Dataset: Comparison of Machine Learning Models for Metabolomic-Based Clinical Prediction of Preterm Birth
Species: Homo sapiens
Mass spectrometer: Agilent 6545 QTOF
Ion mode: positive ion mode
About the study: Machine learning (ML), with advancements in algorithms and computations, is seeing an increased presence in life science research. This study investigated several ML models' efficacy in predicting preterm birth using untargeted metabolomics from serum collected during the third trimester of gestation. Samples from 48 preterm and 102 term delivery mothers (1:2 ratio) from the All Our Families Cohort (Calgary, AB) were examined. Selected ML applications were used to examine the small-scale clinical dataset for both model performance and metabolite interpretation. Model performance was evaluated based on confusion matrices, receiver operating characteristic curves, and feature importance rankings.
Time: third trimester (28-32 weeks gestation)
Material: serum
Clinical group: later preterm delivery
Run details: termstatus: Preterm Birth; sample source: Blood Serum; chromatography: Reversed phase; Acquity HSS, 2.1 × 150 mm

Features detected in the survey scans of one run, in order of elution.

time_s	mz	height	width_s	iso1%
62	176.092	5.8e2	8	-
62	242.112	5.5e2	4	-
62	169.035	4.1e3	8	-
62	214.071	3.4e3	8	-
62	186.112	2.0e3	8	-
62	231.084	1.7e3	9	-
62	198.074	1.6e3	10	-
62	229.119	1.2e3	8	-
62	208.069	1.2e3	8	-
62	291.104	1.1e3	8	-
62	128.070	1.0e3	9	-
62	289.089	9.7e2	10	-
62	217.118	8.5e2	7	-
62	232.117	7.3e2	9	-
62	129.066	7.1e2	11	-
62	262.128	6.3e2	10	-
62	216.073	5.8e2	9	-
63	187.057	3.0e3	11	-
63	170.079	1.2e3	10	-
63	219.084	1.1e3	8	-
63	173.042	9.2e2	10	-
63	137.047	6.9e2	10	-
63	231.169	5.8e2	9	-
63	260.113	1.9e3	11	-
63	192.087	1.8e3	10	-
63	188.092	1.1e3	8	-
63	202.107	9.3e2	7	-
63	187.108	9.2e2	7	-
63	134.026	9.0e2	11	-
63	212.089	6.3e2	9	-
63	72.081	2.7e3	9	-
63	126.055	2.4e3	8	-
63	117.074	1.8e3	10	-
63	324.127	9.1e2	6	-
63	228.084	8.3e2	10	-
63	172.096	8.0e2	7	-
64	218.102	2.9e3	8	-
64	114.091	1.3e3	4	-
64	156.063	1.1e3	9	-
64	203.089	5.6e2	11	-
64	140.031	6.2e2	8	-
64	127.047	2.0e3	8	-
64	217.068	1.5e3	11	-
65	104.071	5.5e2	12	-
65	205.068	8.5e2	15	-
65	152.031	7.3e2	11	-
65	184.058	6.5e2	11	-
66	175.047	9.2e2	8	-
67	133.105	5.6e2	16	-
67	100.076	9.4e2	10	-
67	224.936	5.5e2	9	-
68	154.047	2.4e3	8	-
68	261.022	2.0e3	9	-
68	86.096	1.0e3	7	-
68	168.077	5.4e2	22	-
69	98.984	1.1e3	9	-
69	172.956	5.9e2	8	-
69	229.067	3.9e3	6	-
69	131.929	1.7e3	8	-
69	209.059	1.8e3	7	-
69	153.065	9.9e2	7	-
69	89.071	8.2e2	5	-
69	202.060	6.5e2	7	-
70	238.013	1.8e3	7	-
70	156.036	1.3e3	8	-
70	182.951	9.0e2	9	-
70	114.025	8.9e2	8	-
70	103.023	2.4e3	7	-
70	188.000	1.1e3	7	-
70	223.048	1.1e3	10	-
71	158.049	9.8e2	7	-
71	94.504	1.4e3	7	-
71	194.556	7.7e2	9	-
71	112.530	2.9e3	7	-
72	104.039	1.3e3	6	-
72	120.014	6.9e2	7	-
72	157.083	6.2e2	7	-
72	192.979	2.5e3	5	-
72	215.069	1.1e3	3	-
72	81.009	9.1e2	7	-
72	270.108	5.7e2	6	-
73	269.053	4.1e3	5	8
73	286.043	8.9e2	6	-
73	158.962	8.2e2	4	-
73	191.972	6.1e2	4	-
73	193.997	1.2e3	6	-
73	86.517	1.8e3	5	-
73	66.004	1.6e3	6	-
73	72.937	1.4e3	6	-
73	136.048	1.2e3	3	-
73	137.019	8.5e2	5	-
73	132.004	7.1e2	4	-
73	85.498	6.1e2	6	-
73	147.031	6.0e2	6	-
74	112.991	9.9e2	8	-
74	108.044	5.5e2	3	-
74	196.042	1.3e3	2	-
74	313.079	1.2e3	2	-
74	324.127	9.9e2	4	-
74	149.046	7.1e2	3	-
74	207.044	5.5e2	8	-
75	219.084	2.7e3	7	-
75	194.618	1.5e3	4	30
75	156.063	1.3e3	9	-
75	140.031	8.6e2	6	-
75	176.549	8.1e2	7	-
75	315.001	7.9e2	6	-
75	391.075	7.3e2	6	-
75	299.029	2.2e3	4	-
75	184.057	1.2e3	9	-
75	156.101	1.1e3	4	-
75	278.645	1.0e3	4	-
75	246.097	9.4e2	4	-
75	143.117	8.9e2	3	-
75	245.072	8.6e2	2	-
75	303.030	7.8e2	4	-
75	293.242	7.8e2	3	-
75	225.122	7.6e2	4	-
75	227.103	7.3e2	4	-
75	167.089	6.5e2	4	-
75	98.096	6.4e2	4	-
75	149.011	6.2e2	7	-
75	208.068	6.1e2	5	-
75	277.089	5.9e2	5	-
75	218.102	4.0e3	3	-
75	186.112	3.9e3	3	-
75	287.650	3.7e3	4	32
75	158.117	3.6e3	3	-
75	144.102	3.4e3	3	-
75	148.096	2.8e3	3	-
75	205.068	2.6e3	5	-
75	152.031	2.6e3	4	-
75	166.085	2.5e3	4	-
75	153.040	2.5e3	3	-
75	104.053	2.1e3	3	-
75	388.228	2.0e3	3	20
75	191.018	1.8e3	3	-
75	146.091	1.8e3	3	-
75	230.063	1.8e3	3	-
75	187.108	1.7e3	3	-
75	146.117	1.6e3	3	-
75	203.138	1.5e3	3	-
75	231.047	1.4e3	3	-
75	318.078	1.4e3	3	-
75	234.097	1.3e3	3	-
75	190.053	1.2e3	3	-
75	126.065	1.2e3	3	-
75	247.077	1.2e3	5	-
75	171.149	1.2e3	3	-
75	176.127	1.1e3	3	-
75	312.110	1.1e3	3	-
75	84.044	1.0e3	3	-
75	308.132	1.0e3	4	-
75	381.135	9.9e2	3	-
75	254.124	9.8e2	2	-
75	171.112	9.4e2	3	-
75	284.168	9.4e2	2	-
75	190.143	9.3e2	4	-
75	337.062	8.8e2	2	-
75	240.083	8.5e2	6	-
75	110.070	8.4e2	4	-
75	201.123	8.3e2	3	-
75	247.128	8.1e2	3	-
75	200.125	7.9e2	3	-
75	292.137	7.5e2	3	-
75	269.113	7.2e2	3	-
75	250.128	7.0e2	3	-
75	261.144	6.6e2	4	-
75	96.044	6.5e2	3	-
75	326.122	6.5e2	3	-
75	162.076	6.5e2	3	-
75	467.056	6.3e2	3	-
75	206.101	6.3e2	3	-
75	224.062	6.3e2	4	-
75	315.190	6.2e2	3	-
75	207.087	5.8e2	2	-
75	152.107	5.7e2	6	-
75	112.049	5.7e2	3	-
75	155.083	5.7e2	4	-
75	297.013	5.6e2	4	-
75	252.987	5.5e2	4	-
75	178.086	5.5e2	2	-
76	95.049	3.8e3	3	-
76	154.085	3.5e3	4	-
76	124.076	3.4e3	4	-
76	260.112	3.2e3	3	17
76	311.195	3.0e3	3	18
76	276.216	2.9e3	4	14
76	241.154	2.6e3	7	19
76	102.127	2.5e3	3	-
76	318.118	2.3e3	2	20
76	176.091	2.3e3	3	-
76	226.107	2.2e3	4	-
76	110.059	2.2e3	5	-
76	227.138	2.2e3	3	-
76	204.123	2.2e3	3	-
76	128.070	2.1e3	3	-
76	232.117	2.1e3	3	-
76	138.091	2.0e3	5	-
76	344.132	2.0e3	3	17
